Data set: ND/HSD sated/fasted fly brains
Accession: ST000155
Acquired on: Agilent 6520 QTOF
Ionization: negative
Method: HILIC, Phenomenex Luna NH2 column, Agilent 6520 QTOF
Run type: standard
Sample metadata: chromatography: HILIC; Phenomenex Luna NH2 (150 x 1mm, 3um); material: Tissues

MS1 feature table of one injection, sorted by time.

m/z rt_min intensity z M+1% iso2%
116.962 36.48 6.2e2 - - -
388.814 36.50 5.4e2 - - -
958.967 36.55 8.1e2 - - -
366.887 36.56 1.2e3 - - -
311.903 36.60 5.7e2 - - -
337.899 36.61 6.0e2 - - -
161.028 36.65 5.8e2 - - -
293.176 36.65 5.5e2 - - -
212.914 36.68 7.4e2 - - -
233.044 36.70 6.8e2 - - -
168.961 36.71 5.9e2 - - -
141.012 36.71 5.7e2 - - -
233.040 36.73 7.3e2 - - -
339.036 36.73 6.2e2 - - -
412.822 36.75 5.5e2 - - -
435.082 36.78 6.4e2 - - -
794.004 36.78 6.0e2 - - -
256.235 36.78 5.6e2 - - -
337.898 36.80 6.2e2 - - -
312.988 36.80 5.9e2 - - -
275.108 36.83 5.4e2 - - -
233.046 36.85 7.3e2 - - -
253.016 36.91 6.4e2 - - -
